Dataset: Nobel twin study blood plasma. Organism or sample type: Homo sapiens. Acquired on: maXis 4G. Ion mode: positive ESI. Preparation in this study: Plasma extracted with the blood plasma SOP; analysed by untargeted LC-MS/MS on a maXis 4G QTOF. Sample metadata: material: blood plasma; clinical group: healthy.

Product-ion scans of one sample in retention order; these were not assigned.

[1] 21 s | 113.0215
# Ion m/z|I
113.0214|100.0
98.0240|6.2

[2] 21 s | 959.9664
# Ion m/z|I
959.9675|100.0
922.0026|36.4
741.9609|13.9
203.0526|13.7
407.8551|12.2
444.9379|10.7
399.9262|10.5
714.6740|10.5
682.0779|10.3
197.9521|9.6
221.0524|9.6
769.8223|9.6
341.9350|9.4
316.9454|9.2
758.1869|8.8
340.9297|8.6
957.9800|8.6
316.9097|8.3

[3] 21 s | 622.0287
# Ion m/z|I
622.0301|100.0
540.0060|12.7
413.9803|5.2
331.9508|4.6
203.0536|4.1
475.9976|4.0
477.9908|4.0
455.9850|3.4
393.9748|3.3
349.9661|2.9
291.9378|2.9
176.0616|2.7
324.1088|2.7
226.0521|2.6
231.0803|2.6
247.9267|2.3
252.9298|2.3
329.9602|2.3

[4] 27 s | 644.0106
# Ion m/z|I
644.0118|100.0
203.0563|11.9
349.9356|10.5
272.8327|10.2
136.0772|9.5
128.9855|9.0
306.7892|8.1
159.0291|7.9
293.9323|7.6
271.9563|7.1
290.9353|7.1
387.9496|7.1
231.0077|6.7
217.0325|6.4
239.9249|6.4
176.0643|6.2
367.9678|6.2
430.9980|6.2

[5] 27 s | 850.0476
# Ion m/z|I
807.9966|100.0
543.9556|22.0
234.9803|16.7
808.9969|13.1
471.9633|12.4
695.9811|12.2
850.0352|10.7
80.9490|10.6
810.0111|10.6
348.8954|9.1
523.9710|9.1
675.9839|8.1
226.0434|8.0
172.9885|7.8
633.9948|7.6
546.9354|7.4
724.8808|7.4
386.2781|7.2

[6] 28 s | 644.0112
# Ion m/z|I
644.0105|100.0
159.0294|24.6
258.9981|19.4
258.8206|18.1
198.8645|17.3
379.9866|16.5
189.9885|16.1
204.0502|16.1
234.9874|16.1
115.0458|15.7
179.9777|15.7
280.0921|15.7
365.0030|15.7
453.2368|15.7
150.0219|15.3
169.0634|14.5
300.7782|14.5
203.0572|14.1

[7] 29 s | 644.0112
# Ion m/z|I
644.0131|100.0
176.0659|22.0
514.2347|12.1
542.1218|11.8
154.0917|11.3
530.1619|10.7
226.0444|10.5
422.0316|10.2
321.2082|9.6
430.7645|9.4
457.9284|8.6
322.8864|8.3
135.0040|8.0
203.0497|8.0
308.7142|7.2
314.8715|7.2
337.9687|7.2
393.9971|7.2

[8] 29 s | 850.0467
# Ion m/z|I
808.0027|100.0
850.0521|17.9
809.0029|17.4
675.9844|10.6
319.9331|8.5
389.9374|7.7
675.9528|7.5
203.0509|7.2
227.9980|7.0
248.9125|6.8
337.9784|6.5
227.9246|6.3
95.0663|6.1
231.0872|6.1
400.8705|6.0
438.0130|6.0
205.0484|5.8
729.0390|5.8

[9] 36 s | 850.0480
# Ion m/z|I
808.0038|100.0
850.0427|14.9
809.0042|13.6
245.9393|13.3
167.9396|9.0
211.0590|8.8
632.9864|8.5
225.9267|8.0
230.9252|8.0
246.0401|8.0
223.0209|7.6
650.7551|7.5
761.4275|7.5
272.0485|7.1
647.8986|7.1
316.1330|7.0
608.0573|6.6
348.0316|6.5

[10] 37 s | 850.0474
# Ion m/z|I
807.9987|100.0
808.9969|27.2
850.0413|26.5
520.9193|8.3
371.9594|7.6
317.9408|7.5
429.9436|7.5
655.9678|7.3
541.0231|6.9
469.9596|6.6
543.9713|6.6
616.0724|6.6
319.9366|6.4
175.9875|6.0
229.9199|6.0
451.9085|6.0
523.9506|6.0
607.0100|6.0

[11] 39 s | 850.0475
# Ion m/z|I
808.0027|100.0
850.0486|26.6
203.0567|21.0
319.9272|19.2
809.0040|17.2
543.9598|15.4
299.9285|14.5
272.9763|11.4
454.9094|11.2
257.9648|10.7
155.9814|9.8
675.9971|9.8
578.9477|9.2
200.8649|8.9
228.9146|8.9
236.9676|8.9
210.0477|8.7
359.9434|8.7

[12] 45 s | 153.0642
# Ion m/z|I
153.0628|100.0
96.0885|10.6
109.0954|10.6
106.9810|10.0
121.0668|8.9
136.0346|8.1
150.1133|7.8
125.0603|7.4
95.0171|7.0
133.9046|7.0
111.0432|6.6
116.9310|6.6
147.0677|6.4
110.0614|6.1
125.0020|6.1
134.0890|5.5

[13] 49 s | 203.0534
# Ion m/z|I
141.9593|100.0
118.9415|57.5
136.9541|33.7
159.9716|33.4
97.9685|28.2
203.0541|20.5
178.9972|17.5
142.9587|15.3
181.0357|15.3
160.9893|14.8
183.0206|14.2
163.9813|14.0
163.0273|11.5
154.9564|11.2
105.9365|10.4
114.9867|10.4
102.9697|10.1
132.9436|9.6

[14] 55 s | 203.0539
# Ion m/z|I
141.9568|100.0
159.9714|91.3
136.9549|69.3
118.9436|67.9
84.9594|37.6
100.9340|35.3
114.9580|29.3
131.9743|26.1
142.9810|26.1
145.0693|23.9
97.9698|22.9
148.9858|21.1
169.0886|20.2
102.9710|19.7
179.0004|19.7
181.9538|19.3
163.0308|18.8
176.9866|18.8

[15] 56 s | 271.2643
# Ion m/z|I
271.2673|100.0
138.0509|18.2
229.0990|12.5
97.0289|12.2
212.9694|11.0
79.0533|10.0
220.0451|10.0
140.0171|9.1
151.1159|9.1
193.0057|8.8
210.9865|8.8
193.1211|8.1
227.0063|7.8
182.9386|7.5
229.0157|7.5
216.0081|6.3
225.0674|6.3
168.9716|5.6

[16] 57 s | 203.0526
# Ion m/z|I
159.9700|100.0
141.9624|43.2
118.9440|41.1
163.0278|35.5
136.9544|27.8
84.9580|24.8
203.0519|16.1
144.9772|12.4
111.9840|10.5
145.0660|10.3
163.9630|10.3
137.9547|10.0
90.9515|9.3
159.1139|9.3
164.0152|9.3
112.9542|9.1
166.9949|8.6
183.9706|8.6

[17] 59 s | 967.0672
# Ion m/z|I
922.0089|100.0
923.0234|21.6
355.0669|14.3
899.5623|14.3
847.9576|14.0
491.0038|12.9
677.9905|12.0
202.1921|11.4
477.7946|11.1
135.9901|10.8
366.0390|10.5
267.1035|10.2
688.8414|10.2
921.8785|9.6
212.9095|9.4
872.0666|9.4
423.8653|8.8
657.9891|8.5

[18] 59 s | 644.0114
# Ion m/z|I
644.0057|100.0
252.8723|18.0
488.0330|15.5
251.9101|15.1
355.0097|13.9
173.9107|13.1
261.9091|12.7
163.0008|12.2
485.1518|12.2
424.8778|11.8
510.7756|11.8
524.9445|11.8
407.8766|11.4
237.9017|11.0
210.0491|10.6
323.0828|9.8
407.9312|9.4
519.0647|9.4

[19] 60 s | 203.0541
# Ion m/z|I
159.9691|100.0
118.9441|95.3
141.9588|86.9
84.9601|40.3
179.0003|35.0
113.9635|33.7
97.9680|28.4
100.9336|27.2
181.0405|26.9
203.0561|22.5
136.9516|21.6
163.0315|17.5
161.0084|17.2
177.9792|16.9
160.9603|16.6
143.0307|14.1
180.0190|14.1
148.9749|13.7

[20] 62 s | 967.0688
# Ion m/z|I
922.0128|100.0
923.0077|45.9
675.9700|20.9
789.9794|17.9
218.9683|14.6
227.9239|13.4
613.9649|13.1
657.9705|12.7
447.0099|12.3
635.7603|12.3
658.6873|12.3
665.6768|12.3
229.9166|11.9
271.8526|11.9
433.9474|11.9
210.0498|11.2
246.9217|11.2
491.1092|10.8

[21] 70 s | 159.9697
# Ion m/z|I
159.9686|100.0
141.9603|75.2
140.9653|20.6
143.9611|17.7
107.9507|14.5
98.9640|13.3
97.9674|10.8
135.9460|10.1
118.9439|9.3
118.0691|9.1
136.9469|8.8
156.0659|8.8
134.0271|8.6
112.9540|8.1
120.9810|7.9
128.9409|7.9
130.9630|7.9
100.0735|6.6

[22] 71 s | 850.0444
# Ion m/z|I
808.0078|100.0
319.9364|23.8
809.0117|20.3
225.9278|13.5
343.8127|11.7
675.9921|10.3
166.0881|10.1
245.9415|9.2
693.9879|9.0
167.9379|8.8
317.9359|8.8
809.9547|8.6
280.7874|8.4
640.9430|8.2
643.4528|8.0
233.9798|7.4
397.7500|7.2
149.9306|6.8

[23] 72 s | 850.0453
# Ion m/z|I
807.9952|100.0
809.0046|26.0
212.9130|14.5
850.0578|13.0
543.9449|12.1
348.9741|10.7
208.9628|10.1
117.9887|9.4
696.7379|8.9
203.0483|8.1
234.9686|7.6
248.9069|7.6
560.8654|7.6
505.0347|7.4
229.9059|7.2
233.9094|7.2
451.9528|6.9
707.2735|6.9

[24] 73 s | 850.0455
# Ion m/z|I
808.0073|100.0
809.0023|43.7
850.0494|35.2
676.9935|20.5
164.9594|17.7
269.9397|15.0
717.8170|15.0
360.9223|14.0
563.9698|13.0
227.9269|12.6
583.9790|12.3
675.9746|12.3
420.7749|11.9
98.0599|11.6
249.9014|11.6
654.4553|11.3
324.7841|10.9
166.0281|10.2

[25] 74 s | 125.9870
# Ion m/z|I
84.9609|100.0
123.0229|18.6
78.9977|14.1
115.0185|13.2
98.0596|12.0
102.9698|10.3
89.9418|8.7

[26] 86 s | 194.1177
# Ion m/z|I
194.1206|100.0
135.0435|16.2
138.0670|10.7
169.0229|8.9
137.0505|8.0
172.9462|6.0
113.9575|5.4
178.0734|4.2
134.9567|3.4
161.1612|3.0
118.9418|2.3
152.9979|2.3

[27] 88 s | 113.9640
# Ion m/z|I
113.9634|100.0
90.9501|13.7

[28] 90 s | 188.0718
# Ion m/z|I
188.0681|100.0
144.0835|39.8
146.0610|39.5
163.9679|24.8
155.9874|21.1
107.0972|17.7
108.0420|16.0
163.9400|15.6
159.9693|15.3
118.9737|14.6
143.0755|13.9
117.0516|12.6
118.0629|12.2
145.0861|12.2
145.1203|12.2
146.9555|11.2
181.9736|11.2
170.0594|10.5

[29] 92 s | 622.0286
# Ion m/z|I
622.0297|100.0
205.0983|13.0
540.0056|9.8
188.0746|7.8
266.9288|6.3
246.9238|5.4
267.9378|5.2
477.9850|5.2
393.9708|5.1
491.4747|4.3
189.0774|3.9
245.9379|3.9
475.9950|3.8
558.0088|3.8
228.8951|3.2
439.0262|3.1
207.9556|3.0
331.9426|3.0

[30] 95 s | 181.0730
# Ion m/z|I
181.0725|100.0
138.0655|13.3
141.9597|5.1
159.9691|3.8
163.0651|2.1
139.0633|1.5
113.9633|1.5
131.9781|1.3
110.0707|1.2
177.9678|1.1
113.0336|1.1
136.0895|0.9
135.0692|0.9
139.9861|0.9
130.9678|0.8
146.0330|0.8
161.9604|0.8
95.9855|0.8

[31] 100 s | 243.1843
# Ion m/z|I
243.1852|100.0
193.1400|84.8
159.9729|32.1
225.1276|31.0
85.0283|19.7
175.0406|17.2
124.0484|15.5
186.9834|14.8
230.0298|14.1
135.0447|13.8
178.0066|13.8
84.0769|13.5
141.9597|13.5
183.1023|13.5
196.0800|13.5
165.0550|13.1
185.9892|13.1
200.0830|13.1

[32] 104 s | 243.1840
# Ion m/z|I
243.1835|100.0
102.0941|19.1
185.0806|17.8
184.1730|11.5
85.0654|9.1
123.1161|9.1
141.0840|8.9
132.9489|8.2
82.0671|8.0
128.1063|8.0
225.1273|7.9
201.0444|7.5
113.9588|7.3
175.0270|7.3
146.0690|7.2
86.0942|7.0
154.0392|7.0
199.0823|6.8

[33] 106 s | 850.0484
# Ion m/z|I
808.0021|100.0
809.0129|14.9
245.9374|10.8
370.9739|10.7
563.9653|9.7
669.7686|9.4
810.0101|9.2
175.9833|8.8
543.9702|8.6
339.9443|8.3
776.8687|8.1
788.9973|7.9
598.9323|7.5
667.5175|7.4
549.0298|7.2
681.0040|7.2
731.0098|7.0
274.0888|6.8

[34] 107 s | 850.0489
# Ion m/z|I
808.0026|100.0
850.0565|14.2
678.8962|13.9
840.9719|13.0
463.0383|12.4
846.8362|11.7
268.1338|10.3
493.0202|10.3
809.0007|10.1
533.0322|9.7
299.9465|9.2
144.0674|8.5
202.0885|8.5
225.1681|8.1
424.7821|8.1
569.9494|8.1
153.9868|7.9
448.9836|7.9

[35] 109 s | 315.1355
# Ion m/z|I
315.1366|100.0
182.0977|40.7
224.1094|31.3
270.1125|31.3
240.1052|30.4
176.0910|30.0
210.0955|28.0
216.1240|28.0
123.1177|27.6
159.0692|27.1
97.0652|24.3
298.1057|23.0
181.0928|21.4
211.0996|21.4
212.1097|21.4
242.1140|21.4
83.0598|20.6
275.0193|19.8

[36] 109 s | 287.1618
# Ion m/z|I
120.0805|100.0
166.0857|66.6
195.1135|42.8
254.1595|42.2
162.1124|28.0
157.1097|16.9
185.1058|14.2
223.1040|14.0
140.0841|13.4
121.0800|13.2
287.1590|13.2
237.1368|12.8
176.1109|11.5
201.9245|9.5
122.0739|9.1
191.1063|8.9
155.0841|8.8
173.1596|8.8

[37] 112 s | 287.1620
# Ion m/z|I
120.0811|100.0
166.0864|82.0
254.1624|61.4
195.1155|30.6
162.1146|23.1
121.0847|12.8
167.1168|9.6
193.1467|9.3
196.1175|8.0
237.1383|7.9
151.1222|7.1
176.1124|6.6
223.1062|6.1
112.0866|5.9
194.1326|5.8
287.1602|5.8
270.0778|5.8
157.1084|5.2

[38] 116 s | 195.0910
# Ion m/z|I
195.0903|100.0
138.0663|15.1
123.0401|4.2
79.0021|3.7
135.0438|2.8
186.0898|2.7
167.1196|2.6
125.0026|2.5
92.0596|2.4
89.0581|2.4
93.0742|2.0
116.9263|1.3
176.0395|1.2
136.9564|1.1
187.1593|1.0

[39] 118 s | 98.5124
# Ion m/z|I
87.0055|100.0
96.0104|54.4
89.5071|20.3
98.5137|13.1

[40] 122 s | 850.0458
# Ion m/z|I
808.0046|100.0
232.9874|25.1
850.0369|22.6
675.9809|17.6
442.9866|12.5
808.9977|9.4
471.9777|8.4
610.9980|6.8
846.9551|6.8
823.0865|6.3
372.9735|6.2
607.4781|6.2
234.9892|5.8
488.0893|5.7
221.9514|5.5
206.0466|5.3
252.9576|5.3
325.9109|5.3

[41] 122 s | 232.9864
# Ion m/z|I
232.9850|100.0
153.0320|18.1
111.0797|17.4
191.2475|16.3
171.0875|14.9
215.1357|13.8
146.9744|13.0
181.0026|13.0
149.0704|12.0
172.0981|11.6
189.1007|11.6
190.0234|11.6
101.0574|10.9
153.0933|10.5
181.0358|9.1
191.0936|8.7
153.0110|8.0
154.8069|5.4

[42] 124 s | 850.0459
# Ion m/z|I
808.0065|100.0
850.0442|26.4
442.9805|23.4
232.9866|17.9
175.9879|10.4
591.9611|9.0
563.0401|8.9
664.9732|8.4
227.9227|8.2
731.6031|7.7
125.9361|7.2
256.9665|6.9
394.0399|6.9
265.1111|6.7
809.9990|6.7
658.8956|6.5
274.1051|6.4
153.0212|6.2

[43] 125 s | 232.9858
# Ion m/z|I
232.9880|100.0
217.1120|11.6
137.0928|10.3
155.1065|10.3
190.9626|10.1
133.9246|9.5
153.0351|9.5
191.9244|8.2
87.0802|7.9
162.9659|7.7
162.0917|7.1
197.0779|4.8
125.9325|4.5

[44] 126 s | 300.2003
# Ion m/z|I
300.2021|100.0
143.0958|54.5
123.0846|18.3
216.1305|17.9
123.1177|17.0
193.1319|15.1
217.1245|13.4
159.0637|12.5
203.0665|12.1
253.2582|10.9
147.0820|9.8
242.1391|9.8
165.0998|8.5
97.9888|8.3
272.1723|8.3
245.9466|7.7
85.0692|7.4
166.0863|7.4

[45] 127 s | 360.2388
# Ion m/z|I
360.2420|100.0
146.1183|24.9
123.1187|24.0
81.0731|19.6
165.0662|14.0
106.0916|12.0
232.9783|11.4
251.0567|10.8
322.2464|10.8
343.1631|10.8
216.9712|10.2
230.0925|10.2
232.9974|9.9
317.0722|9.9
217.0409|9.6
177.0190|9.4
207.0317|9.4
183.0714|8.8

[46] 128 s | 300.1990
# Ion m/z|I
300.1974|100.0
193.1403|82.7
216.1268|12.7
202.1129|10.1
245.1516|9.0
145.0529|8.6
144.0417|7.1
250.1586|7.1
123.0821|6.9
84.0841|6.7
123.1203|6.6
230.9775|6.6
155.1072|5.8
276.9987|5.7
159.0291|5.4
176.0976|5.2
233.0435|5.2
203.1727|5.1

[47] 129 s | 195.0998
# Ion m/z|I
89.0640|100.0
174.0634|73.4
132.9604|60.0
187.0805|60.0
148.1794|58.7
120.0857|54.6
123.1204|54.6
137.0963|52.0
149.0318|52.0
152.9509|50.7
192.0517|50.7
154.9416|49.3
89.9408|44.0
183.0823|38.7
138.0679|37.3
159.0088|36.0
171.0120|36.0
146.0589|34.7

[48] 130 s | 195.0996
# Ion m/z|I
195.0998|100.0
151.0603|24.1
83.0903|21.0
159.1031|19.2
123.0762|16.1
171.0229|16.1
116.9454|15.6
146.0593|13.8
176.0566|13.4
125.0818|12.1
113.9601|10.7
153.0133|10.7
177.7876|9.8
172.9725|7.1
152.9219|6.2
81.0307|4.9

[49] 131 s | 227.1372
# Ion m/z|I
227.1406|100.0
110.0743|22.9
151.0787|15.9
143.9572|15.0
150.1411|13.3
98.0914|13.0
86.0962|12.3
114.0964|11.6
121.0977|11.6
202.9214|11.6
105.0344|11.0
163.9406|11.0
209.1122|10.6
187.0208|10.3
127.9533|9.6
199.8609|9.6
217.1399|9.6
110.9721|9.3

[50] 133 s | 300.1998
# Ion m/z|I
300.2000|100.0
193.1409|43.8
102.0921|36.2
202.1070|14.5
123.1170|14.0
216.1241|10.7
159.0656|7.0
145.0504|5.0
194.1456|4.6
206.1462|4.3
184.1742|3.3
217.1331|2.7
103.0958|2.2
203.1092|2.0
160.0685|1.7
232.9808|1.7
258.0252|1.7
173.1266|1.6

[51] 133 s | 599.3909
# Ion m/z|I
599.3912|100.0
102.0920|44.9
216.1244|28.0
302.1895|18.4
457.1356|15.7
310.1874|14.9
202.1177|14.6
379.0346|13.4
310.9977|13.1
304.9925|12.2
159.0465|11.7
552.8946|11.4
425.9505|11.1
243.1410|10.5
462.5021|10.2
464.8210|10.2
185.1835|9.9
201.0135|9.9

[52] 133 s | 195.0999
# Ion m/z|I
135.0437|100.0
183.0745|39.6
142.8309|34.9
135.0068|27.5
176.1199|27.5
149.0253|26.2
149.1102|24.2
154.9676|24.2
170.9670|24.2
152.9511|23.5
172.9920|22.8
126.1312|22.2
166.0520|22.2
121.0258|21.5
137.0950|16.8
136.0506|14.1
105.0322|9.4

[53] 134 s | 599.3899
# Ion m/z|I
599.3928|100.0
385.2733|38.1
216.1259|36.2
274.0945|25.3
174.0442|19.5
113.9599|18.7
592.6815|18.7
512.1630|17.9
543.8650|17.5
536.0861|16.0
565.1525|15.6
363.2646|14.4
393.2555|14.0
244.0949|13.6
268.9244|13.2
416.2305|13.2
339.1505|12.8
351.0724|12.8

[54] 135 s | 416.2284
# Ion m/z|I
416.2336|100.0
217.1287|37.8
216.1224|33.7
133.0832|26.7
177.1239|22.2
159.0696|19.6
210.1117|17.8
331.1747|17.4
202.0128|16.3
213.0729|15.6
161.1162|15.2
285.0411|14.8
327.2012|14.8
81.0680|13.7
384.9499|13.7
402.1257|13.7
95.0850|13.0
213.1031|13.0

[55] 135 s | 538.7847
# Ion m/z|I
507.5052|100.0
498.4911|61.6
538.7803|50.2
228.9316|23.3
519.5178|21.0
124.1099|20.5
477.1999|19.6
240.0900|18.7
285.1217|18.7
507.4509|18.7
238.9471|18.3
437.9655|17.8
203.0718|16.9
210.1111|16.9
262.0990|16.9
349.1815|16.9
237.9944|16.4
258.0609|16.4

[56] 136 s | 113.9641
# Ion m/z|I
113.9646|100.0
90.9488|12.5

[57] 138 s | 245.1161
# Ion m/z|I
222.1168|100.0
110.0712|99.4
130.0672|63.1
188.0723|31.6
245.1198|27.5
212.1176|23.2
144.0777|16.1
170.0616|15.2
159.0899|13.5
83.0577|11.7
120.0803|10.7
123.0821|9.1
146.0925|8.9
129.0766|8.6
209.0929|8.4
189.0783|7.3
239.1488|7.1
220.9942|6.8

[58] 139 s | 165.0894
# Ion m/z|I
165.0910|100.0
121.0615|11.8
75.9953|10.7
101.9515|10.1
122.0172|9.9
125.9882|9.9
144.0012|9.9
146.9573|9.3
149.0817|9.0
85.9639|8.8
77.0061|8.2
106.0291|7.9
116.9518|7.9
124.0752|6.8
162.0082|5.2

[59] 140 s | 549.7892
# Ion m/z|I
549.7879|100.0
526.9905|44.4
115.9604|33.6
307.1291|20.6
199.0873|19.2
511.5063|18.9
110.0714|18.5
130.0657|16.4
251.1364|16.1
142.0695|15.7
345.0076|14.0
355.2096|13.6
357.1481|13.6
111.0749|13.3
254.1506|12.9
540.0035|12.9
312.1158|12.6
338.0402|12.6

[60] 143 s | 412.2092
# Ion m/z|I
184.0756|100.0
412.2068|84.4
104.1063|31.5
286.9332|17.7
394.0898|13.2
371.0952|12.4
287.1243|11.2
82.0506|10.9
227.9414|10.6
235.0333|10.6
392.8796|10.6
410.2157|10.6
84.0786|10.3
163.0016|10.3
283.1026|10.3
335.1255|10.3
178.0622|10.0
325.1968|10.0

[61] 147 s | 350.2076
# Ion m/z|I
350.2071|100.0
243.1413|77.8
202.1030|36.4
145.0496|35.6
250.1550|24.7
143.0946|19.3
217.1206|17.6
129.0733|16.7
82.0279|15.9
181.0869|15.9
183.1051|15.9
283.2132|15.9
302.1978|15.5
278.0793|15.1
309.8996|14.6
163.0144|14.2
176.0466|14.2
97.0654|13.8

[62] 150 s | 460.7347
# Ion m/z|I
460.7402|100.0
250.0474|22.1
214.0402|18.8
116.0716|16.2
245.1396|15.2
331.2063|15.2
86.0257|14.5
290.1479|14.2
402.2199|13.9
205.0865|13.2
367.0403|13.2
412.2294|13.2
182.1189|12.5
285.1377|12.5
86.0598|12.2
231.9929|12.2
326.9848|12.2
301.0317|11.9

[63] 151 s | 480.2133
# Ion m/z|I
480.2119|100.0
285.1240|36.6
357.1638|19.0
329.1693|13.6
286.1265|13.3
303.0881|13.0
239.1168|12.3
315.1489|11.7
287.1313|10.2
375.1778|10.2
303.1484|9.2
197.0699|9.0
341.1215|8.9
463.1884|8.7
304.1034|8.4
225.0942|7.9
159.1008|7.7
194.0856|7.6

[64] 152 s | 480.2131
# Ion m/z|I
480.2148|100.0
303.0847|35.1
287.1393|18.0
285.1254|17.7
267.1110|17.1
302.1453|16.9
449.2115|15.5
182.0816|14.6
315.1577|14.3
417.1844|14.3
321.9824|14.1
194.0822|13.8
286.9570|13.8
375.1760|13.8
354.9918|13.2
342.1400|12.6
440.9621|12.6
459.4916|12.1

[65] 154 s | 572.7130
# Ion m/z|I
173.1290|100.0
509.2654|39.1
456.2531|37.6
201.1207|35.1
254.1439|28.3
167.0825|25.4
300.1737|25.4
198.1356|23.3
273.1754|22.9
129.0652|22.2
456.0088|22.2
428.2551|21.9
155.0794|20.8
169.1259|20.4
228.1394|19.0
546.8213|18.3
302.1599|17.9
325.2261|17.2

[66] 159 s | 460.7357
# Ion m/z|I
263.1401|100.0
460.7383|20.7
120.0811|16.6
369.1902|13.1
378.1965|12.8
264.1444|12.7
157.1035|10.6
329.6716|8.7
350.1731|8.1
152.0811|6.1
320.6660|6.1
171.0778|5.7
451.7269|5.6
424.2231|5.0
207.1140|5.0
379.2127|4.6
192.1161|4.2
217.1354|4.2

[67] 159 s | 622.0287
# Ion m/z|I
622.0315|100.0
540.0103|13.7
558.0128|6.3
245.9401|5.7
186.9629|4.8
212.9172|3.9
291.9340|3.8
354.9465|3.5
477.9910|3.5
225.9321|3.4
267.9402|3.4
254.9323|3.3
450.2197|3.2
247.9251|3.1
292.9304|3.1
269.9325|3.0
491.0995|3.0
536.1442|3.0

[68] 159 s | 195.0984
# Ion m/z|I
109.0966|100.0
135.0476|78.2
134.0508|76.4
177.0835|70.9
148.0722|67.3
178.9948|67.3
125.0007|63.7
135.1170|61.8
140.0083|61.8
179.0675|61.8
152.0777|58.2
179.1057|58.2
101.0242|56.4
95.9276|54.6
123.0654|54.6
125.9676|54.6
153.9526|49.1
154.1241|45.4

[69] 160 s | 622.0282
# Ion m/z|I
622.0271|100.0
540.0042|10.0
331.9565|4.4
243.9407|4.1
287.9502|3.8
274.9308|3.6
230.9312|3.5
455.9862|3.5
289.9413|3.2
393.9669|3.2
322.9917|3.2
269.9323|3.1
312.9295|3.1
394.9346|3.0
183.9624|2.9
545.9031|2.9
249.9258|2.8
333.0682|2.8

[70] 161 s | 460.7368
# Ion m/z|I
263.1409|100.0
460.7321|27.0
295.0526|25.0
171.0741|21.7
264.1362|20.6
424.2214|18.6
339.2198|17.5
350.1689|17.5
157.1081|17.2
451.7328|17.2
143.0820|15.6
216.1425|14.4
291.1385|14.2
286.0562|13.3
123.0788|13.1
378.7075|12.8
140.0893|11.9
148.0939|11.9

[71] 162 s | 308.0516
# Ion m/z|I
308.0558|100.0
198.0356|36.2
199.0349|28.2
170.0380|17.7
152.0280|17.1
201.0306|16.3
200.0322|15.5
169.0075|14.4
306.1460|14.4
171.0011|12.7
261.0974|12.7
123.1192|11.0
177.1284|10.5
236.1680|10.5
124.1227|10.2
125.0171|10.2
217.1316|10.2
83.0809|9.9

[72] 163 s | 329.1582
# Ion m/z|I
329.1578|100.0
197.0868|26.1
327.1742|24.9
136.9342|19.8
233.0556|19.5
271.0453|16.7
107.0871|14.8
256.1326|14.0
117.9957|13.6
251.0775|13.6
123.0467|12.8
154.8795|12.8
193.1142|12.8
267.9510|12.8
291.0389|12.5
165.1121|11.3
255.1618|11.3
203.0537|10.5

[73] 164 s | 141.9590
# Ion m/z|I
85.0281|100.0
141.9614|58.7
84.9590|34.7
110.0274|31.1
97.9689|29.1
128.0589|20.4
113.9663|19.4
125.9884|18.9
95.0831|14.8
114.0541|14.8
123.0071|11.2
113.9298|8.7
131.9722|7.7
100.9348|6.1

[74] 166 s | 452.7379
# Ion m/z|I
263.1406|100.0
452.7369|27.9
370.1984|19.1
264.1456|13.7
120.0815|10.4
408.2365|8.1
254.1610|7.7
443.7308|7.5
312.6709|6.8
355.1906|6.5
370.7044|6.4
112.0881|6.0
274.1478|5.3
157.1004|4.9
166.0886|4.9
195.1138|4.7
361.1946|4.6
380.2360|4.5
